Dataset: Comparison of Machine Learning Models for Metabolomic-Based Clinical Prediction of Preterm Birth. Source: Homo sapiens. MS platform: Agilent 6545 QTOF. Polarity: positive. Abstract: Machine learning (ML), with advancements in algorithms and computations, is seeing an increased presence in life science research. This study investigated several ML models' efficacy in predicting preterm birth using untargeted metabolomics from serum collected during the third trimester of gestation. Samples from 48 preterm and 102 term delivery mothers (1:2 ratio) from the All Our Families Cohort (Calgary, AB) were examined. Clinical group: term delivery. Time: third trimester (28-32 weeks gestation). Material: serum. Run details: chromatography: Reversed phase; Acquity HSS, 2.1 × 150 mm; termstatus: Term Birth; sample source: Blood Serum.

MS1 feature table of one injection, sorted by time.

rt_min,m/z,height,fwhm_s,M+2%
4.19,224.028,1.2e3,4,-
4.19,125.059,1.1e3,5,-
4.19,550.261,8.8e2,3,-
4.19,105.033,5.6e3,3,-
4.19,180.065,3.7e3,4,-
4.19,509.271,1.6e3,19,-
4.20,333.149,4.1e3,4,-
4.20,778.445,1.9e3,13,-
4.21,350.206,4.2e3,3,-
4.21,291.167,2.5e3,6,-
4.21,227.149,2.3e3,3,-
4.21,769.435,1.5e3,13,-
4.21,193.143,3.0e3,6,-
4.21,345.178,2.7e3,5,-
4.21,197.115,2.4e3,6,-
4.21,908.507,9.0e2,16,-
4.21,116.550,8.8e2,6,-
4.22,407.187,4.8e3,3,-
4.22,222.148,1.4e3,4,-
4.22,742.397,1.0e3,18,-
4.22,497.271,3.6e3,21,-
4.22,364.221,2.3e3,15,-
4.22,728.438,8.6e2,13,-
4.23,402.862,8.7e2,4,-
4.23,269.135,5.7e3,3,-
4.23,415.511,2.1e3,3,-
4.23,123.080,2.1e3,4,-
4.23,614.780,2.1e3,3,-
4.23,610.319,1.5e3,6,-
4.23,714.401,1.3e3,17,-
4.23,148.562,1.0e3,3,-
4.23,659.360,1.0e3,6,-
4.24,287.143,2.3e3,6,-
4.24,513.302,1.9e3,3,-
4.24,116.106,1.4e3,4,-
4.24,252.123,1.2e3,3,-
4.24,538.299,1.1e3,9,-
4.24,172.133,8.9e2,8,-
4.24,251.124,6.4e3,3,-
4.24,670.376,5.8e3,16,8
4.24,353.490,1.6e3,3,-
4.24,521.748,1.4e3,3,-
4.24,724.405,8.4e2,13,-
4.25,765.418,3.8e3,23,-
4.25,727.436,1.7e3,13,-
4.25,950.518,1.6e3,16,-
4.25,380.253,9.9e2,4,-
4.25,311.885,9.8e2,3,-
4.25,751.428,6.0e3,13,-
4.25,361.151,2.4e3,4,-
4.25,207.062,1.5e3,8,-
4.25,294.085,1.1e3,6,-
4.25,686.807,9.9e2,3,-
4.25,253.140,9.8e2,4,-
4.26,675.816,5.3e3,3,-
4.26,635.351,3.2e3,7,-
4.26,723.402,2.0e3,15,-
4.26,477.229,1.4e3,3,-
4.26,463.529,1.0e3,3,-
4.27,632.300,3.2e3,3,-
4.27,364.723,9.2e2,13,-
4.27,571.308,8.6e2,21,-
4.27,705.392,3.8e3,12,-
4.27,668.362,2.1e3,17,-
4.27,175.073,2.0e3,3,-
4.27,498.275,9.5e2,23,-
4.27,233.125,9.1e2,3,-
4.27,153.068,9.1e2,8,-
4.27,267.177,8.5e2,7,-
4.28,223.144,5.9e3,4,-
4.28,209.078,4.7e3,10,-
4.28,889.513,1.2e3,12,-
4.28,162.127,8.7e2,4,-
4.29,208.094,3.9e3,3,-
4.29,177.052,2.0e3,4,-
4.29,152.070,1.9e3,4,-
4.29,169.086,1.7e3,6,-
4.29,372.219,1.5e3,8,-
4.29,555.312,1.4e3,23,-
4.29,269.099,9.4e2,6,-
4.29,273.130,2.5e3,3,-
4.30,227.089,4.9e3,4,-
4.30,194.115,2.2e3,9,-
4.30,319.168,1.5e3,5,-
4.30,513.267,9.2e2,12,-
4.30,552.313,3.6e3,6,-
4.31,175.034,6.6e3,8,-
4.31,574.357,1.6e3,5,-
4.31,254.174,1.2e3,3,-
4.31,877.487,1.2e3,18,-
4.32,432.278,3.6e3,3,-
4.32,267.120,2.2e3,10,-
4.32,271.114,1.2e3,6,-
4.32,684.390,8.6e2,21,-
4.32,922.524,6.1e3,13,11
4.32,737.419,5.5e3,19,10
4.32,313.151,9.6e2,3,-
4.33,400.219,2.6e3,15,-
4.33,456.250,2.4e3,5,-
4.33,211.093,6.9e3,5,-
4.33,419.756,2.8e3,12,-
4.33,876.487,2.6e3,19,-
4.33,386.203,1.9e3,4,-
4.33,254.135,1.3e3,4,-
4.33,176.065,1.2e3,4,-
4.34,781.445,5.1e3,16,-
4.34,174.068,3.2e3,3,-
4.34,275.139,2.4e3,4,-
4.34,430.747,1.3e3,13,-
4.34,196.049,1.2e3,3,-
4.34,733.330,6.3e3,3,-
4.34,214.105,4.1e3,3,-
4.34,211.132,1.8e3,4,-
4.34,501.871,1.5e3,3,-
4.34,179.067,1.3e3,4,-
4.34,489.222,1.2e3,3,-
4.35,420.257,1.3e3,13,-
4.35,744.319,1.2e3,4,-
4.35,441.738,9.2e2,11,-
4.36,782.448,1.9e3,19,-
4.36,247.141,1.2e3,3,-
4.36,838.502,8.3e2,13,-
4.37,196.094,5.6e3,4,-
4.37,136.075,1.6e3,5,-
4.37,620.340,1.6e3,16,-
4.37,189.050,9.7e2,4,-
4.37,862.495,4.9e3,12,-
4.37,816.460,2.2e3,14,-
4.37,114.091,1.9e3,5,-
4.37,120.055,1.5e3,4,-
4.37,825.469,1.1e3,19,-
4.37,624.335,9.5e2,11,-
4.38,779.433,1.6e3,28,-
4.38,166.123,1.1e3,4,-
4.38,248.125,1.5e3,3,-
4.38,243.119,1.4e3,6,-
4.38,583.310,1.3e3,8,-
4.39,303.140,5.7e3,7,-
4.39,303.166,2.1e3,13,-
4.39,721.389,1.2e3,5,-
4.39,173.107,1.0e3,4,-
4.39,501.293,4.5e3,10,-
4.39,451.213,3.5e3,3,-
4.39,240.122,8.8e2,5,-
4.40,293.083,2.9e3,3,-
4.40,161.057,1.1e3,3,-
4.40,975.579,1.0e3,7,-
4.40,237.068,8.9e2,4,-
4.40,770.430,8.7e2,20,-
4.40,235.070,3.2e3,3,-
4.40,377.176,1.8e3,4,-
4.41,255.120,2.8e3,7,-
4.41,521.255,2.0e3,3,-
4.41,441.245,8.3e2,4,-
4.42,223.093,5.7e3,7,-
4.42,608.340,2.9e3,20,-
4.42,284.146,2.1e3,3,-
4.42,427.754,1.6e3,10,-
4.42,361.182,1.9e3,3,-
4.42,506.277,1.5e3,12,-
4.42,380.252,1.4e3,3,-
4.42,172.133,1.1e3,4,-
4.42,512.287,8.7e2,17,-
4.43,225.073,1.8e3,8,-
4.43,183.101,1.2e3,6,-
4.43,666.380,1.2e3,22,-
4.43,267.170,1.1e3,4,-
4.43,486.782,1.1e3,12,-
4.44,263.114,3.2e3,3,-
4.44,609.343,1.2e3,23,-
4.44,497.773,1.0e3,12,-
4.44,682.378,9.0e2,22,-
4.44,347.159,2.5e3,3,-
4.44,394.167,2.4e3,3,-
4.44,663.382,2.1e3,8,-
4.44,893.515,1.6e3,17,-
4.44,771.363,1.1e3,3,-
4.44,343.216,1.0e3,7,-
4.45,746.419,2.3e3,9,20
4.45,171.099,1.6e3,4,-
4.45,475.289,2.8e3,14,-
4.46,892.512,4.1e3,13,-
4.46,258.130,3.3e3,8,-
4.46,486.280,1.8e3,12,-
4.46,987.558,1.7e3,21,-
4.46,253.153,1.3e3,5,-
4.46,685.421,8.4e2,7,-
4.46,973.563,3.2e3,11,-
4.46,476.303,3.1e3,3,-
4.46,285.129,2.3e3,4,-
4.46,209.115,2.2e3,5,-
4.47,433.279,1.2e3,5,-
4.48,257.098,5.6e3,3,-
4.48,875.505,3.4e3,14,-
4.48,212.118,1.5e3,3,-
4.48,217.106,1.2e3,6,-
4.48,460.284,8.6e2,23,-
4.48,223.153,1.7e3,3,-
4.48,121.028,1.1e3,4,-
4.48,988.556,8.5e2,20,-
